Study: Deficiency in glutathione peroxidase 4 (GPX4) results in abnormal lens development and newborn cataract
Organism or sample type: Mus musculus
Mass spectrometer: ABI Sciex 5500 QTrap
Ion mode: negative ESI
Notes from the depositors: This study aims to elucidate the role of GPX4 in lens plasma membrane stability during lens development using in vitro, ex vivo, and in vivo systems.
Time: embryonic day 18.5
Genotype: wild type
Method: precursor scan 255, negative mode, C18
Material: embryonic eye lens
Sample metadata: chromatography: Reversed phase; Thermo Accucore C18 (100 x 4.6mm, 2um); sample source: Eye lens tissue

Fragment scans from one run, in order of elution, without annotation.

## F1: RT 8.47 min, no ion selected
301.50 (rel. int. 13)
314.50 (rel. int. 6)
322.24 (rel. int. 39)
338.86 (rel. int. 18)
354.40 (rel. int. 11)
359.19 (rel. int. 90)
373.73 (rel. int. 40)
396.00 (rel. int. 15)
405.68 (rel. int. 100)
413.12 (rel. int. 10)
428.88 (rel. int. 21)
438.82 (rel. int. 16)
484.60 (rel. int. 10)
506.00 (rel. int. 19)
511.75 (rel. int. 48)
531.50 (rel. int. 10)

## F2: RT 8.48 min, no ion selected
314.29 (rel. int. 6)
318.36 (rel. int. 10)
339.14 (rel. int. 23)
364.15 (rel. int. 10)
386.88 (rel. int. 12)
390.50 (rel. int. 8)
399.07 (rel. int. 88)
405.23 (rel. int. 100)
438.00 (rel. int. 8)
450.00 (rel. int. 17)
463.25 (rel. int. 15)
498.50 (rel. int. 31)
523.42 (rel. int. 63)
540.20 (rel. int. 19)
551.00 (rel. int. 25)
667.00 (rel. int. 15)

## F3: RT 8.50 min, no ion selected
301.20 (rel. int. 12)
315.36 (rel. int. 100)
320.50 (rel. int. 22)
325.36 (rel. int. 75)
338.40 (rel. int. 19)
351.50 (rel. int. 6)
379.25 (rel. int. 25)
391.21 (rel. int. 56)
398.90 (rel. int. 47)
405.46 (rel. int. 28)
418.29 (rel. int. 9)
427.50 (rel. int. 75)
472.50 (rel. int. 12)
487.60 (rel. int. 19)
531.00 (rel. int. 25)
550.71 (rel. int. 9)
574.00 (rel. int. 12)
641.71 (rel. int. 9)

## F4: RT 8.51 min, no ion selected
301.66 (rel. int. 72)
334.14 (rel. int. 69)
342.00 (rel. int. 34)
358.89 (rel. int. 79)
362.69 (rel. int. 48)
381.67 (rel. int. 17)
386.00 (rel. int. 14)
399.50 (rel. int. 14)
409.71 (rel. int. 21)
454.91 (rel. int. 100)
464.00 (rel. int. 28)
501.40 (rel. int. 21)
519.00 (rel. int. 28)
526.00 (rel. int. 62)
539.00 (rel. int. 31)
560.29 (rel. int. 31)
578.88 (rel. int. 21)
667.00 (rel. int. 52)

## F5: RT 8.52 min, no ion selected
301.22 (rel. int. 22)
322.54 (rel. int. 80)
326.50 (rel. int. 18)
359.70 (rel. int. 100)
387.30 (rel. int. 88)
398.44 (rel. int. 55)
420.00 (rel. int. 52)
429.80 (rel. int. 10)
465.00 (rel. int. 52)
485.75 (rel. int. 38)
498.18 (rel. int. 25)
546.00 (rel. int. 22)
629.25 (rel. int. 20)
634.50 (rel. int. 5)
731.67 (rel. int. 20)
784.00 (rel. int. 22)

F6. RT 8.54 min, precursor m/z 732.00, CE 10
322.11 (rel. int. 20)
339.10 (rel. int. 24)
372.96 (rel. int. 19)
414.95 (rel. int. 19)
423.95 (rel. int. 21)
465.84 (rel. int. 19)
467.89 (rel. int. 39)
487.92 (rel. int. 21)
495.93 (rel. int. 31)
571.90 (rel. int. 26)
591.94 (rel. int. 33)
631.93 (rel. int. 35)
647.90 (rel. int. 34)
651.93 (rel. int. 26)
671.91 (rel. int. 28)
711.99 (rel. int. 28)
731.88 (rel. int. 73)
732.21 (rel. int. 100)

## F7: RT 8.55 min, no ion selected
322.56 (rel. int. 39)
339.25 (rel. int. 22)
359.20 (rel. int. 100)
362.00 (rel. int. 33)
368.75 (rel. int. 31)
378.62 (rel. int. 36)
388.86 (rel. int. 56)
405.90 (rel. int. 92)
422.67 (rel. int. 47)
428.00 (rel. int. 75)
449.00 (rel. int. 42)
465.57 (rel. int. 28)
490.70 (rel. int. 58)
512.43 (rel. int. 28)
529.00 (rel. int. 50)
730.60 (rel. int. 33)
788.82 (rel. int. 28)
966.82 (rel. int. 28)

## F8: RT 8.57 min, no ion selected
301.68 (rel. int. 80)
320.00 (rel. int. 10)
340.50 (rel. int. 5)
358.66 (rel. int. 85)
382.17 (rel. int. 100)
397.50 (rel. int. 18)
401.36 (rel. int. 43)
412.00 (rel. int. 20)
419.06 (rel. int. 60)
441.50 (rel. int. 20)
447.71 (rel. int. 8)
462.71 (rel. int. 52)
532.40 (rel. int. 80)
677.75 (rel. int. 25)
713.00 (rel. int. 30)
929.36 (rel. int. 12)

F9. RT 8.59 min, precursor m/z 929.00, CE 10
332.94 (rel. int. 52)
344.99 (rel. int. 100)
397.18 (rel. int. 48)
470.98 (rel. int. 42)
484.87 (rel. int. 52)
498.86 (rel. int. 42)
511.08 (rel. int. 42)
532.81 (rel. int. 81)
539.01 (rel. int. 52)
548.92 (rel. int. 52)
552.82 (rel. int. 42)
620.95 (rel. int. 50)
624.95 (rel. int. 46)
644.86 (rel. int. 48)
664.88 (rel. int. 54)
704.83 (rel. int. 83)
908.85 (rel. int. 92)
928.82 (rel. int. 56)

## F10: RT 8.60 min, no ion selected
303.22 (rel. int. 20)
313.64 (rel. int. 9)
321.40 (rel. int. 100)
342.71 (rel. int. 17)
349.40 (rel. int. 11)
358.12 (rel. int. 72)
382.43 (rel. int. 19)
394.00 (rel. int. 7)
405.83 (rel. int. 19)
415.40 (rel. int. 11)
427.57 (rel. int. 20)
444.75 (rel. int. 30)
482.00 (rel. int. 22)
487.12 (rel. int. 11)
524.00 (rel. int. 33)
532.50 (rel. int. 19)
562.64 (rel. int. 9)
885.00 (rel. int. 17)

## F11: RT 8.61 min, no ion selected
302.10 (rel. int. 53)
314.92 (rel. int. 25)
322.33 (rel. int. 44)
340.86 (rel. int. 83)
358.83 (rel. int. 50)
362.64 (rel. int. 100)
380.88 (rel. int. 44)
404.00 (rel. int. 22)
414.00 (rel. int. 50)
418.40 (rel. int. 22)
427.50 (rel. int. 89)
439.24 (rel. int. 19)
510.91 (rel. int. 69)
514.73 (rel. int. 22)
532.00 (rel. int. 72)
540.00 (rel. int. 22)
558.75 (rel. int. 22)
738.91 (rel. int. 22)

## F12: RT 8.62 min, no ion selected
301.31 (rel. int. 17)
322.00 (rel. int. 10)
340.78 (rel. int. 11)
359.22 (rel. int. 100)
382.88 (rel. int. 14)
391.73 (rel. int. 42)
398.86 (rel. int. 8)
404.00 (rel. int. 14)
427.00 (rel. int. 14)
432.18 (rel. int. 11)
438.25 (rel. int. 8)
445.00 (rel. int. 31)
470.00 (rel. int. 11)
492.50 (rel. int. 10)
498.14 (rel. int. 13)
568.50 (rel. int. 14)
594.56 (rel. int. 17)
714.00 (rel. int. 25)
